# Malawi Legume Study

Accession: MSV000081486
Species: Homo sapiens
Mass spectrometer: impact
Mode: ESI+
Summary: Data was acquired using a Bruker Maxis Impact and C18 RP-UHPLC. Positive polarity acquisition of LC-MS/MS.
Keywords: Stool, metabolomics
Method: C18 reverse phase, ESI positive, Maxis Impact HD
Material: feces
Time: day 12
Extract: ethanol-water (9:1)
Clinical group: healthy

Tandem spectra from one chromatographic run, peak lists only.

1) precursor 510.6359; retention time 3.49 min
{"m_z": [87.042,89.060,91.045,111.044,113.062,118.066,133.086,134.088,137.062,155.079,157.087,164.105,175.094,177.085,177.112,179.126,215.132,243.116,247.220,261.136,265.165,276.161,286.008,306.156,327.208,328.206,340.209,351.085,351.201,381.209,382.244,404.998,415.264,459.261,500.954,503.307],
 "y": [178,999,47,47,85,47,489,44,57,63,91,60,74,46,321,50,68,69,46,52,44,57,47,58,66,44,54,52,44,43,43,43,68,50,44,46]}

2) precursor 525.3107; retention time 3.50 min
{"m_z": [87.042,89.058,95.050,99.041,111.039,133.086,134.084,135.099,136.077,155.072,157.088,166.086,177.057,177.110,195.058,221.141,224.108,235.011,239.148,265.185,278.804,283.178,287.147,289.160,327.202,328.222,331.182,386.937,410.265,415.254,459.285,467.238,477.019,481.543,482.267,522.772],
 "y": [266,583,64,82,59,999,64,52,63,57,77,82,81,376,45,202,45,43,82,59,50,124,85,43,87,55,71,47,44,100,58,44,47,45,50,44]}

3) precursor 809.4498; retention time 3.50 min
{"m_z": [89.057,133.088,175.063,177.116,221.135,375.204,435.095,437.250,438.237,441.016,449.260,459.716,464.185,521.093,525.289,556.078,604.349,615.110,623.756,644.002,743.342,776.431,785.422,795.409,798.448,798.950,799.950,804.179,806.039,806.439,806.772,806.967,807.234,807.331,807.456,809.446],
 "y": [50,97,19,58,20,20,20,42,25,20,20,19,19,23,23,19,20,29,20,40,30,19,19,19,83,49,30,24,30,192,21,136,22,23,114,999]}

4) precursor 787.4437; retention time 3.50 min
{"m_z": [87.040,89.057,107.068,133.089,162.124,177.053,177.112,200.097,221.129,238.937,274.035,277.102,283.178,353.218,371.224,407.404,409.180,423.948,466.533,470.292,475.159,503.303,506.337,525.316,567.739,569.313,638.260,670.424,713.401,776.454,776.916,784.416,784.961,785.457,785.917,787.435],
 "y": [152,228,61,344,59,91,278,61,70,55,70,62,52,76,73,59,55,52,55,55,58,55,62,70,53,108,64,53,55,93,67,303,143,161,219,999]}

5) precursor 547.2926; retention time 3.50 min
{"m_z": [81.032,87.041,89.059,133.086,177.113,207.048,232.138,233.067,240.133,267.974,277.101,305.150,339.221,343.186,369.147,371.699,431.231,437.238,459.271,481.254,525.286,526.295,540.288,545.291,545.624,547.296],
 "y": [59,79,83,186,57,44,73,43,39,37,70,53,36,50,61,39,41,46,35,54,40,36,47,461,684,999]}

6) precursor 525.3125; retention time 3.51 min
{"m_z": [87.042,89.059,95.049,102.067,131.068,133.085,134.090,137.056,149.085,155.067,155.097,157.086,164.104,177.113,195.117,197.119,201.112,221.138,239.154,241.140,261.138,283.179,287.145,294.170,327.191,329.159,331.171,338.183,349.188,353.237,371.232,375.202,422.369,459.284,482.280,503.315],
 "y": [130,999,45,44,79,793,79,46,40,42,107,53,41,398,39,41,44,187,112,53,42,92,92,53,75,39,67,47,40,52,107,59,40,116,42,86]}

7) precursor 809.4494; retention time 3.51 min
{"m_z": [89.059,109.017,110.073,133.087,153.023,162.058,207.062,219.105,233.064,247.146,265.166,283.174,388.220,412.222,415.508,481.254,496.892,569.312,613.324,618.799,744.659,768.269,776.246,784.380,784.950,798.965,799.473,799.973,805.438,806.440,806.782,806.865,806.938,807.412,807.463,809.444],
 "y": [73,40,38,131,37,37,89,42,42,38,37,60,46,42,38,44,45,44,38,37,39,40,37,55,40,54,59,41,41,340,42,68,334,70,146,999]}

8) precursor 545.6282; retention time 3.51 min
{"m_z": [87.043,89.058,99.042,133.088,155.067,175.100,176.106,177.111,195.121,200.100,207.051,210.122,261.134,287.150,295.109,328.165,328.826,343.184,349.180,393.208,416.091,437.234,439.812,448.238,479.237,481.263,525.279,525.329,537.968,539.969,543.285,545.624],
 "y": [230,999,292,789,181,288,218,411,144,226,160,148,238,152,144,164,185,275,308,218,148,473,169,169,238,481,189,152,296,259,148,971]}

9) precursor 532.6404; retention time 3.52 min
{"m_z": [87.046,89.059,90.063,111.050,113.054,131.071,132.057,133.089,145.019,164.874,175.103,177.112,193.040,207.064,248.856,253.137,260.139,265.133,296.970,321.177,335.167,384.859,419.227,448.430,474.446,475.666,481.262,522.464,525.294,526.297,528.476,529.289,530.498,530.613,530.940,530.989],
 "y": [111,999,98,104,107,95,101,604,95,130,120,386,98,107,111,101,95,120,98,114,101,133,117,104,101,117,269,95,136,149,111,114,133,594,187,107]}

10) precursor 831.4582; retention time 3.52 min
{"m_z": [89.059,133.083,163.029,177.047,177.112,180.096,281.132,327.055,353.292,393.652,404.751,419.230,429.992,469.750,476.038,488.461,507.612,509.198,525.290,553.068,613.332,613.352,624.747,644.043,690.913,721.154,753.398,760.145,820.475,820.861,820.960,828.465,828.960,829.278,829.448,831.458],
 "y": [52,95,25,29,33,29,28,33,32,25,30,30,29,25,31,29,25,27,88,38,37,48,28,28,30,44,25,46,129,30,81,128,101,33,146,999]}

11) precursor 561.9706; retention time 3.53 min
{"m_z": [87.041,89.059,90.066,133.086,177.114,217.115,222.114,233.072,251.080,277.090,278.102,294.169,313.157,321.125,322.129,349.179,388.202,393.205,435.218,437.234,479.266,481.259,490.560,503.308,525.288,545.621,552.616,554.642,555.314,559.963,560.299,561.969],
 "y": [53,338,45,193,101,53,55,49,57,58,43,43,42,54,42,61,41,101,51,69,45,197,57,47,91,62,43,45,58,488,527,999]}

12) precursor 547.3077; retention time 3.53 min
{"m_z": [89.058,99.042,102.071,111.043,129.101,133.086,134.090,139.079,195.121,201.081,207.055,219.118,232.136,277.103,283.176,305.162,309.161,347.970,349.193,372.096,383.370,388.058,407.937,415.254,416.264,437.240,475.567,479.401,481.266,483.238,503.770,512.548,525.289,526.275,545.291,545.622],
 "y": [736,133,206,180,115,999,253,123,188,115,130,141,242,126,130,188,253,169,310,202,180,115,130,137,141,307,123,130,162,177,130,159,253,119,696,635]}
